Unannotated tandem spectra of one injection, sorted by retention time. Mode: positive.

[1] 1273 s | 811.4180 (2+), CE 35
666.002 | 0.11
680.080 | 0.44
722.651 | 0.13
736.612 | 1.00
737.549 | 0.14
788.115 | 0.18
1065.485 | 0.07
1164.559 | 0.14
1165.557 | 0.10
1221.560 | 0.07

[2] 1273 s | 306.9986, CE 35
261.172 | 0.03
265.837 | 1.00
282.970 | 0.03
283.782 | 0.04
289.205 | 0.03

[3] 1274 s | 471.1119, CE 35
219.056 | 0.12
220.128 | 0.11
250.961 | 0.14
251.991 | 0.13
340.861 | 0.13
341.847 | 0.24
348.192 | 0.44
349.133 | 1.00
380.080 | 0.31
381.135 | 0.80

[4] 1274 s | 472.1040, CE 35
219.097 | 0.18
251.060 | 0.08
342.141 | 0.08
343.017 | 0.14
348.119 | 1.00
349.156 | 0.17
350.196 | 0.39
380.087 | 0.22
381.116 | 0.17
382.088 | 0.31

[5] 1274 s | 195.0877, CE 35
138.079 | 1.00
154.022 | 0.02
177.040 | 0.14

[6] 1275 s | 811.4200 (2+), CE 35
666.096 | 0.15
679.781 | 0.25
680.536 | 0.32
722.652 | 0.12
736.599 | 1.00
737.509 | 0.19
787.892 | 0.10
788.503 | 0.10
1164.576 | 0.15
1165.554 | 0.09

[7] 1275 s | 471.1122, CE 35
219.088 | 0.10
220.043 | 0.09
250.965 | 0.12
252.050 | 0.11
340.922 | 0.10
341.954 | 0.19
348.085 | 0.30
349.104 | 1.00
380.119 | 0.21
381.149 | 0.62

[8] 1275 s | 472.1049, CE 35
219.068 | 0.16
251.142 | 0.05
253.114 | 0.06
342.968 | 0.16
348.146 | 1.00
349.162 | 0.14
350.085 | 0.38
380.099 | 0.21
381.215 | 0.10
382.193 | 0.21

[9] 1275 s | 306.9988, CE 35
130.009 | 0.14
244.185 | 0.05
247.010 | 0.05
261.037 | 0.10
263.056 | 0.07
265.971 | 1.00
278.961 | 0.14
283.223 | 0.05
289.214 | 0.16
298.707 | 0.12

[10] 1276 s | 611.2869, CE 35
195.073 | 0.14
366.217 | 0.13
397.276 | 0.41
398.267 | 0.98
399.219 | 0.17
437.198 | 0.12
448.247 | 0.46
449.235 | 1.00
450.258 | 0.21
578.236 | 0.31

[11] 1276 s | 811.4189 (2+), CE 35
665.824 | 0.13
680.130 | 0.82
681.076 | 0.12
722.637 | 0.17
736.308 | 0.91
737.079 | 1.00
788.115 | 0.25
1164.553 | 0.28
1165.572 | 0.17
1221.551 | 0.12

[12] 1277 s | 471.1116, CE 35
219.135 | 0.08
220.145 | 0.09
251.123 | 0.07
252.040 | 0.11
340.859 | 0.06
341.906 | 0.13
348.184 | 0.38
349.150 | 1.00
380.102 | 0.17
381.121 | 0.44

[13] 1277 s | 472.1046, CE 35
219.047 | 0.12
251.103 | 0.03
253.125 | 0.04
342.889 | 0.11
348.121 | 1.00
349.089 | 0.14
350.145 | 0.53
380.057 | 0.15
381.085 | 0.07
382.017 | 0.18

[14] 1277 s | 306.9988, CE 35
173.131 | 0.16
191.151 | 0.32
260.785 | 0.22
262.969 | 0.53
265.970 | 1.00
279.023 | 0.21
280.208 | 0.17
288.343 | 0.56
289.134 | 0.72
297.895 | 0.24

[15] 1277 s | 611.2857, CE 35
195.151 | 0.11
369.263 | 0.12
397.252 | 0.41
398.216 | 0.92
399.190 | 0.25
437.268 | 0.11
448.204 | 0.38
449.246 | 1.00
450.303 | 0.27
578.293 | 0.23

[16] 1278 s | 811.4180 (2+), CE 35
680.050 | 0.73
681.062 | 0.17
722.641 | 0.21
736.311 | 1.00
736.994 | 0.88
787.862 | 0.16
788.607 | 0.19
1164.486 | 0.26
1165.462 | 0.15
1221.554 | 0.14

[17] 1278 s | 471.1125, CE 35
219.175 | 0.07
220.170 | 0.08
251.090 | 0.04
252.095 | 0.04
341.120 | 0.03
341.992 | 0.08
348.228 | 0.43
349.144 | 1.00
380.232 | 0.12
381.184 | 0.30

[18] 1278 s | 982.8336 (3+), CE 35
546.272 | 0.17
824.384 | 0.19
928.377 | 0.64
929.036 | 0.34
1061.895 | 0.15
1091.437 | 0.33
1092.517 | 0.12
1344.563 | 0.14
1387.904 | 1.00
1855.799 | 0.23

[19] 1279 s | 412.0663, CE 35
137.068 | 0.04
177.095 | 0.06
209.007 | 0.12
266.020 | 0.04
282.984 | 1.00
306.026 | 0.05
337.052 | 0.12

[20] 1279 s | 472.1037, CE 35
219.148 | 0.10
253.128 | 0.03
342.354 | 0.03
342.993 | 0.04
348.086 | 1.00
349.075 | 0.13
350.114 | 0.53
380.121 | 0.08
381.120 | 0.04
382.169 | 0.10

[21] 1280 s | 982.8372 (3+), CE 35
546.400 | 0.20
624.353 | 0.09
824.393 | 0.24
928.556 | 1.00
1061.999 | 0.22
1091.584 | 0.36
1344.513 | 0.15
1387.779 | 0.89
1500.604 | 0.22
1855.874 | 0.30

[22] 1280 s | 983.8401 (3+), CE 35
546.477 | 0.25
824.441 | 0.17
928.685 | 1.00
929.459 | 0.18
1061.948 | 0.16
1091.477 | 0.33
1387.624 | 0.34
1388.326 | 0.71
1855.885 | 0.20
1856.882 | 0.14

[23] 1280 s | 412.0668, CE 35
137.045 | 0.04
177.033 | 0.06
208.965 | 0.12
265.903 | 0.04
283.022 | 1.00
306.073 | 0.04
337.101 | 0.10

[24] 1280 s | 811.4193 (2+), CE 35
666.037 | 0.13
680.117 | 0.48
680.957 | 0.10
736.588 | 1.00
737.503 | 0.24
788.132 | 0.19
793.250 | 0.10
1164.504 | 0.18
1165.562 | 0.13
1221.572 | 0.08

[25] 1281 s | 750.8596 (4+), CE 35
551.197 | 0.42
663.850 | 0.35
828.169 | 0.25
828.849 | 1.00
829.586 | 0.89
887.309 | 0.25
950.307 | 0.39
951.067 | 0.33
1000.410 | 0.40
1001.245 | 0.54

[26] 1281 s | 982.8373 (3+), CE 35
546.388 | 0.23
824.304 | 0.23
919.571 | 0.10
928.535 | 0.85
1061.918 | 0.20
1091.485 | 0.38
1344.514 | 0.14
1387.771 | 1.00
1500.851 | 0.18
1855.797 | 0.27

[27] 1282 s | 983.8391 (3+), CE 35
546.433 | 0.28
824.397 | 0.18
928.630 | 1.00
1061.907 | 0.17
1091.551 | 0.33
1344.523 | 0.15
1387.967 | 0.86
1388.698 | 0.22
1855.806 | 0.21
1856.925 | 0.17

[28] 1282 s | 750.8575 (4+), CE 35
551.358 | 0.46
614.256 | 0.21
663.857 | 0.24
800.563 | 0.18
828.794 | 1.00
829.535 | 0.52
887.375 | 0.19
950.693 | 0.43
1000.598 | 0.34
1001.423 | 0.23

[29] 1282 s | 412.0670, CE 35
137.014 | 0.03
177.048 | 0.05
209.056 | 0.10
265.958 | 0.04
283.001 | 1.00
306.184 | 0.05
337.029 | 0.13

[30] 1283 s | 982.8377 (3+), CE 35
546.353 | 0.20
824.378 | 0.18
919.486 | 0.12
928.532 | 1.00
1061.919 | 0.21
1091.516 | 0.38
1344.576 | 0.15
1387.826 | 0.97
1500.609 | 0.21
1855.892 | 0.24

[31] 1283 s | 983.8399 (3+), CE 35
546.431 | 0.28
824.348 | 0.19
928.638 | 1.00
1062.201 | 0.28
1091.558 | 0.33
1092.617 | 0.17
1387.650 | 0.34
1388.325 | 0.75
1500.726 | 0.17
1855.797 | 0.18

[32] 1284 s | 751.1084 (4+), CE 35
551.457 | 0.26
614.503 | 0.15
663.874 | 0.17
828.273 | 0.13
829.137 | 1.00
887.344 | 0.17
950.306 | 0.22
951.107 | 0.19
1000.356 | 0.18
1001.229 | 0.38

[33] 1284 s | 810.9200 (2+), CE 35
666.109 | 0.13
679.871 | 0.33
680.484 | 0.20
722.632 | 0.14
736.554 | 1.00
737.408 | 0.13
788.099 | 0.22
793.554 | 0.07
1164.569 | 0.17
1165.578 | 0.08

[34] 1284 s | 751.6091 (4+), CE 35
551.196 | 0.25
614.323 | 0.17
800.396 | 0.15
828.485 | 0.25
829.152 | 1.00
830.053 | 0.30
878.637 | 0.16
950.605 | 0.47
1001.162 | 0.45
1002.117 | 0.21

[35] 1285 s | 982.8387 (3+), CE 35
546.303 | 0.20
801.990 | 0.12
824.367 | 0.19
928.550 | 1.00
1061.887 | 0.21
1091.542 | 0.34
1344.497 | 0.16
1387.793 | 0.92
1500.665 | 0.18
1855.756 | 0.21

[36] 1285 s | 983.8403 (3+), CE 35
546.490 | 0.26
824.376 | 0.21
928.726 | 1.00
1062.646 | 0.18
1091.488 | 0.36
1092.513 | 0.14
1344.471 | 0.13
1388.187 | 0.89
1855.883 | 0.18
1856.942 | 0.17

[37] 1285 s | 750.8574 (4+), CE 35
551.414 | 0.46
570.803 | 0.23
614.476 | 0.24
663.904 | 0.30
828.680 | 1.00
829.586 | 0.89
887.380 | 0.27
950.591 | 0.50
1000.297 | 0.17
1001.192 | 0.71

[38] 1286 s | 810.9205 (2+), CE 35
665.779 | 0.09
680.075 | 0.53
722.587 | 0.12
736.541 | 1.00
737.422 | 0.10
788.118 | 0.21
793.186 | 0.09
1065.440 | 0.10
1164.477 | 0.17
1165.521 | 0.12

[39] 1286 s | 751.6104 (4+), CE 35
551.306 | 0.27
663.806 | 0.17
829.141 | 1.00
830.131 | 0.24
887.373 | 0.18
950.377 | 0.17
951.135 | 0.25
1000.393 | 0.19
1001.259 | 0.34
1002.173 | 0.14

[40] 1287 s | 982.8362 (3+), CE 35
546.407 | 0.24
824.342 | 0.19
928.444 | 0.96
929.073 | 0.23
1061.983 | 0.28
1091.506 | 0.45
1344.529 | 0.22
1387.772 | 1.00
1500.702 | 0.18
1855.864 | 0.29

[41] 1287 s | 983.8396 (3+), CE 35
546.249 | 0.29
824.390 | 0.30
928.494 | 0.79
929.131 | 0.67
1061.946 | 0.23
1091.449 | 0.48
1092.545 | 0.26
1387.992 | 1.00
1388.753 | 0.27
1855.903 | 0.26

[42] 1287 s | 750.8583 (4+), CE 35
551.441 | 0.31
663.922 | 0.27
828.161 | 0.19
828.813 | 1.00
829.569 | 0.71
887.377 | 0.38
922.217 | 0.17
950.712 | 0.37
1000.689 | 0.55
1001.648 | 0.34

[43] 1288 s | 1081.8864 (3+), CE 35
407.260 | 0.42
509.867 | 0.63
539.965 | 0.44
781.208 | 0.45
957.899 | 0.37
1005.651 | 0.46
1011.682 | 0.80
1039.620 | 1.00
1137.469 | 0.49
1374.423 | 0.53

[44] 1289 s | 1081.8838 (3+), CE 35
509.893 | 0.89
958.335 | 0.48
1005.644 | 0.60
1011.560 | 0.34
1128.636 | 0.71
1137.463 | 0.65
1177.871 | 0.59
1186.515 | 0.41
1472.015 | 0.32
1480.109 | 1.00

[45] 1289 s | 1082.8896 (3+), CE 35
510.179 | 0.37
646.176 | 0.22
844.762 | 0.27
958.369 | 0.31
1005.900 | 0.32
1011.889 | 1.00
1129.083 | 0.19
1137.531 | 0.37
1138.274 | 0.23
1480.582 | 0.62

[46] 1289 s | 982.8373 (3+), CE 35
546.347 | 0.23
824.473 | 0.24
919.482 | 0.18
928.387 | 0.90
929.060 | 0.18
1062.095 | 0.24
1091.487 | 0.54
1387.789 | 1.00
1500.564 | 0.20
1855.809 | 0.35

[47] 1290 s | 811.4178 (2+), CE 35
679.837 | 0.46
680.485 | 0.47
722.618 | 0.19
736.404 | 1.00
737.033 | 0.95
787.856 | 0.18
788.671 | 0.22
1065.560 | 0.16
1164.515 | 0.25
1165.548 | 0.18

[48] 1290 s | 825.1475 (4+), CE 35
740.425 | 0.13
780.690 | 0.13
803.244 | 0.21
805.626 | 0.37
810.003 | 1.00
811.957 | 0.21
814.442 | 0.29
901.268 | 0.64
902.162 | 0.16
958.155 | 0.17

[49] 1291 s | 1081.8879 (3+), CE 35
510.011 | 0.84
958.738 | 0.39
1005.828 | 0.45
1011.537 | 1.00
1014.803 | 0.25
1128.841 | 0.25
1137.437 | 0.50
1138.198 | 0.33
1480.187 | 0.49
1480.805 | 0.43

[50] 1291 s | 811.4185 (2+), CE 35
666.106 | 0.21
679.861 | 0.46
680.573 | 0.48
722.637 | 0.23
736.358 | 1.00
737.065 | 0.98
787.833 | 0.16
788.473 | 0.20
1164.562 | 0.30
1165.591 | 0.15

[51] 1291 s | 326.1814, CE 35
145.018 | 0.04
162.956 | 0.10
268.261 | 0.06
269.173 | 0.22
272.904 | 0.03
281.880 | 0.07
308.267 | 0.25
308.988 | 1.00

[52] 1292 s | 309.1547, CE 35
201.993 | 0.15
203.043 | 0.22
244.012 | 0.21
245.060 | 1.00
246.099 | 0.41
266.989 | 0.36
268.072 | 0.17
280.021 | 0.14
281.017 | 0.91
282.055 | 0.40

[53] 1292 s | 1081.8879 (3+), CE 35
509.953 | 0.79
958.210 | 0.49
1011.073 | 0.79
1051.885 | 1.00
1052.527 | 0.63
1055.572 | 0.56
1128.315 | 0.86
1137.255 | 0.73
1186.768 | 0.60
1479.672 | 0.65

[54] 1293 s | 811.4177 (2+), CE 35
680.088 | 0.44
680.990 | 0.08
722.610 | 0.14
736.622 | 1.00
737.631 | 0.14
787.925 | 0.09
788.559 | 0.09
793.201 | 0.09
1164.534 | 0.16
1165.551 | 0.10

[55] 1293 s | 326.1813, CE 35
162.851 | 0.10
268.339 | 0.03
269.180 | 0.09
270.122 | 0.02
272.898 | 0.02
282.058 | 0.03
308.778 | 1.00

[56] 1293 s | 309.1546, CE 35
201.936 | 0.17
202.982 | 0.21
244.019 | 0.21
245.016 | 0.93
246.059 | 0.33
266.969 | 0.36
268.021 | 0.17
280.150 | 0.17
281.008 | 1.00
281.982 | 0.47

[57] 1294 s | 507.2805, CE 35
213.141 | 0.23
317.222 | 0.17
345.299 | 0.20
361.145 | 0.15
363.110 | 0.43
364.701 | 0.18
374.895 | 0.25
463.442 | 0.47
475.181 | 0.19
489.110 | 1.00

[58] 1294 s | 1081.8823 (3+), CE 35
509.732 | 0.95
703.194 | 0.35
996.844 | 0.37
999.650 | 0.48
1011.435 | 0.34
1060.878 | 0.55
1066.974 | 0.81
1128.534 | 1.00
1137.655 | 0.36
1178.153 | 0.27

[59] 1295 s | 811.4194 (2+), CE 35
666.043 | 0.12
679.836 | 0.24
680.503 | 0.29
722.683 | 0.14
736.578 | 1.00
737.514 | 0.15
787.850 | 0.12
788.691 | 0.11
1164.560 | 0.16
1165.508 | 0.10

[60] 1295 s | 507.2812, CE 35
177.138 | 0.30
327.322 | 0.30
345.032 | 0.29
374.888 | 0.35
421.237 | 0.75
425.082 | 0.26
453.539 | 0.34
460.991 | 0.31
489.227 | 1.00
498.590 | 0.42

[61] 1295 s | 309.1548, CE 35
201.973 | 0.17
202.963 | 0.17
209.255 | 0.10
244.018 | 0.19
245.037 | 0.92
246.114 | 0.36
267.013 | 0.37
267.992 | 0.15
280.986 | 1.00
282.105 | 0.42

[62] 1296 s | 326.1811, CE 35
128.151 | 0.17
269.143 | 1.00
270.302 | 0.53
280.076 | 0.26
282.067 | 0.36
290.323 | 0.32
298.177 | 0.18
308.167 | 0.76
310.179 | 0.66
311.170 | 0.22

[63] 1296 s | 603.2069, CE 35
348.125 | 0.06
417.173 | 0.03
506.189 | 0.05
586.096 | 1.00

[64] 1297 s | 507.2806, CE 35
308.265 | 0.22
308.904 | 0.22
363.057 | 0.51
421.017 | 1.00
425.520 | 0.24
461.135 | 0.30
463.115 | 0.66
486.667 | 0.26
489.201 | 0.53
494.807 | 0.19

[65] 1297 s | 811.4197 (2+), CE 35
665.973 | 0.20
680.057 | 0.76
681.088 | 0.20
723.097 | 0.18
736.347 | 1.00
737.112 | 0.89
788.132 | 0.33
793.187 | 0.15
1164.538 | 0.28
1165.574 | 0.17

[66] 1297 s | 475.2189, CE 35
153.027 | 0.05
191.205 | 0.12
209.122 | 1.00
227.036 | 0.06
230.945 | 0.07
248.990 | 0.09
438.309 | 0.05
439.024 | 0.15
456.334 | 0.31
457.013 | 0.61

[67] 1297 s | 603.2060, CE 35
348.096 | 0.06
417.225 | 0.03
506.249 | 0.06
586.129 | 1.00

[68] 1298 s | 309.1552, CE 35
202.010 | 0.16
203.048 | 0.18
210.047 | 0.14
244.059 | 0.18
245.058 | 0.79
246.102 | 0.29
267.008 | 0.24
267.933 | 0.19
281.036 | 1.00
282.039 | 0.31

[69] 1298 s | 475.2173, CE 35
153.118 | 0.07
191.151 | 0.12
209.054 | 1.00
230.976 | 0.07
248.899 | 0.08
429.181 | 0.03
437.710 | 0.03
438.380 | 0.07
439.041 | 0.16
456.867 | 0.68

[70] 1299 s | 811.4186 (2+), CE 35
666.082 | 0.13
680.059 | 0.48
681.027 | 0.10
722.581 | 0.13
736.578 | 1.00
737.474 | 0.19
788.091 | 0.21
793.682 | 0.08
1164.525 | 0.15
1165.521 | 0.10

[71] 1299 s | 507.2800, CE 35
177.057 | 0.05
345.259 | 0.07
420.515 | 0.12
421.139 | 1.00
463.129 | 0.23
465.732 | 0.06
470.947 | 0.06
478.988 | 0.10
489.261 | 0.26
491.060 | 0.06

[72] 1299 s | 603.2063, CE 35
348.158 | 0.05
417.107 | 0.03
506.135 | 0.05
586.163 | 1.00

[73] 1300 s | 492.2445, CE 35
243.257 | 0.17
329.243 | 0.32
330.273 | 0.68
362.953 | 0.52
411.284 | 0.17
456.245 | 0.64
462.190 | 0.16
464.189 | 0.19
474.129 | 1.00
474.864 | 0.90

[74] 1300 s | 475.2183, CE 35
153.138 | 0.05
209.074 | 1.00
227.149 | 0.05
230.969 | 0.08
248.971 | 0.09
421.025 | 0.07
438.358 | 0.09
439.014 | 0.12
456.190 | 0.09
456.829 | 0.58

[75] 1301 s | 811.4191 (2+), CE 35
666.543 | 0.08
679.812 | 0.25
680.524 | 0.26
722.656 | 0.13
736.618 | 1.00
737.565 | 0.15
787.857 | 0.08
788.541 | 0.12
1164.500 | 0.14
1165.551 | 0.10

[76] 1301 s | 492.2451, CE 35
177.143 | 0.23
181.097 | 0.23
330.331 | 0.42
363.159 | 0.84
446.181 | 0.24
448.210 | 0.40
450.494 | 0.30
474.170 | 1.00
474.936 | 0.38
482.581 | 0.41

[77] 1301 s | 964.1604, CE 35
439.357 | 0.06
517.797 | 0.20
567.466 | 0.07
695.266 | 0.08
767.416 | 0.19
773.301 | 0.07
871.770 | 0.05
919.350 | 0.07
925.431 | 0.17
928.504 | 1.00

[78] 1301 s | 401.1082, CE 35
303.082 | 0.20
311.121 | 0.18
313.078 | 0.24
340.984 | 0.18
352.216 | 0.17
371.026 | 0.22
378.926 | 0.18
383.271 | 0.35
384.236 | 0.24
385.120 | 1.00

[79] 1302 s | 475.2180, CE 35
152.947 | 0.07
209.028 | 1.00
231.010 | 0.08
249.019 | 0.07
437.530 | 0.05
438.297 | 0.05
438.959 | 0.16
455.916 | 0.09
456.883 | 0.69
458.527 | 0.04

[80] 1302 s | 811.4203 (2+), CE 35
666.016 | 0.11
680.126 | 0.49
681.065 | 0.08
722.559 | 0.12
736.601 | 1.00
737.516 | 0.21
788.091 | 0.18
801.787 | 0.09
1164.505 | 0.17
1165.545 | 0.10

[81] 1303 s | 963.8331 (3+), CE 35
767.417 | 0.26
919.633 | 0.24
925.682 | 0.25
928.365 | 0.92
929.010 | 0.61
1034.449 | 0.46
1062.122 | 0.38
1387.964 | 1.00
1500.615 | 0.22
1855.803 | 0.39

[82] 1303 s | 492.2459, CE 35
329.233 | 0.23
330.344 | 0.42
331.291 | 0.58
363.035 | 1.00
411.313 | 0.28
413.139 | 0.24
456.222 | 0.51
464.350 | 0.31
474.073 | 0.81
475.041 | 0.90

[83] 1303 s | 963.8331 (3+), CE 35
489.204 | 0.28
517.970 | 0.58
925.472 | 0.91
928.619 | 0.50
1034.401 | 0.46
1061.936 | 0.63
1344.692 | 0.22
1387.647 | 1.00
1500.499 | 0.41
1855.969 | 0.34

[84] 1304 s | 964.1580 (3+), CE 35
767.397 | 0.18
919.563 | 0.20
925.487 | 0.17
928.366 | 1.00
928.978 | 0.22
1034.448 | 0.43
1061.833 | 0.22
1344.627 | 0.20
1387.824 | 0.68
1855.791 | 0.26

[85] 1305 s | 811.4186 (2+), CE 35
666.152 | 0.13
680.135 | 0.45
681.044 | 0.07
722.655 | 0.13
736.609 | 1.00
737.523 | 0.13
788.125 | 0.17
1164.603 | 0.17
1165.604 | 0.08
1221.623 | 0.07

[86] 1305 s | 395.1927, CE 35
338.919 | 0.19
339.985 | 0.09
367.062 | 0.18
367.978 | 0.07
369.121 | 0.08
377.215 | 0.12
378.951 | 0.25
379.934 | 1.00
380.990 | 0.25
385.976 | 0.23

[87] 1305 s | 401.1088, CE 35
299.095 | 0.10
311.109 | 0.08
313.062 | 0.13
356.898 | 0.10
369.024 | 0.15
372.926 | 0.26
383.137 | 0.48
385.029 | 1.00
385.971 | 0.28
387.189 | 0.10

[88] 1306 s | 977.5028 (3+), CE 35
538.356 | 0.21
808.468 | 0.18
928.563 | 1.00
1062.080 | 0.28
1075.542 | 0.37
1097.551 | 0.09
1344.506 | 0.14
1379.849 | 0.73
1500.630 | 0.16
1855.818 | 0.23

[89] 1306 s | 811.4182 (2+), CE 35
666.055 | 0.14
679.859 | 0.29
680.529 | 0.26
722.570 | 0.14
736.571 | 1.00
737.502 | 0.20
787.910 | 0.11
788.602 | 0.13
1164.507 | 0.18
1165.609 | 0.11

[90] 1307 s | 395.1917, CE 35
336.861 | 0.36
349.039 | 0.34
351.121 | 0.25
363.268 | 0.34
367.247 | 0.27
377.015 | 0.91
378.802 | 0.46
379.966 | 1.00
380.749 | 0.47
386.683 | 0.23

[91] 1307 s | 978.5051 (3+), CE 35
538.490 | 0.18
808.420 | 0.15
928.692 | 1.00
929.697 | 0.13
1075.537 | 0.32
1076.527 | 0.13
1380.022 | 0.65
1380.767 | 0.21
1855.872 | 0.16
1856.916 | 0.11

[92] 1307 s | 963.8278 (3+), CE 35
517.803 | 0.12
767.424 | 0.16
919.550 | 0.13
925.399 | 0.25
928.535 | 1.00
1034.487 | 0.31
1062.028 | 0.24
1387.857 | 0.75
1500.726 | 0.12
1855.773 | 0.25

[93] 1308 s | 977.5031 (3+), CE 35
538.350 | 0.14
794.087 | 0.09
808.320 | 0.16
928.550 | 1.00
1061.999 | 0.18
1075.500 | 0.36
1344.503 | 0.14
1379.839 | 0.89
1500.609 | 0.15
1855.839 | 0.21

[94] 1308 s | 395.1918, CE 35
275.230 | 0.16
337.080 | 0.26
339.357 | 0.14
363.103 | 0.19
368.057 | 0.14
377.030 | 0.54
378.903 | 0.69
379.929 | 1.00
380.858 | 0.79
386.142 | 0.27

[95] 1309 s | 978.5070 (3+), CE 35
538.534 | 0.22
808.352 | 0.13
919.902 | 0.13
928.605 | 1.00
1062.137 | 0.20
1075.539 | 0.35
1076.632 | 0.16
1379.604 | 0.28
1380.346 | 0.63
1855.842 | 0.16

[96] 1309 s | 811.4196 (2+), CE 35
666.034 | 0.12
679.875 | 0.28
680.572 | 0.26
722.641 | 0.15
736.578 | 1.00
737.534 | 0.20
787.861 | 0.12
801.856 | 0.08
1164.557 | 0.16
1165.609 | 0.12

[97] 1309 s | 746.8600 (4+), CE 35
551.379 | 0.68
614.387 | 0.34
663.962 | 0.27
820.296 | 0.40
820.904 | 1.00
821.584 | 0.93
887.345 | 0.39
942.356 | 0.45
943.073 | 0.47
993.150 | 0.53

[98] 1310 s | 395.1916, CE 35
310.983 | 0.18
337.166 | 0.22
339.140 | 0.20
351.314 | 0.32
367.674 | 0.26
377.023 | 0.96
379.034 | 0.96
380.028 | 1.00
380.821 | 0.46
386.816 | 0.20

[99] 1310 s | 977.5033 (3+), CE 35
538.420 | 0.25
794.052 | 0.12
808.474 | 0.22
928.575 | 1.00
1061.985 | 0.27
1075.482 | 0.42
1344.497 | 0.16
1379.841 | 0.85
1500.680 | 0.13
1855.859 | 0.26

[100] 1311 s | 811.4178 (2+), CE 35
666.072 | 0.20
679.901 | 0.45
680.546 | 0.39
722.711 | 0.18
736.378 | 1.00
737.121 | 0.94
788.144 | 0.29
1065.472 | 0.11
1164.573 | 0.20
1165.558 | 0.15

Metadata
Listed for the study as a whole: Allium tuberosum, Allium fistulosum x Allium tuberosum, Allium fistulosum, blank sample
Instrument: LTQ-FT (Thermo Fisher Scientific)
This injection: organism: Allium fistulosum x Allium tuberosum; tissue: leaf; cultivar: Nakamidori
Dataset: Comaparaive metabolite analysis of three Allium species
Accession: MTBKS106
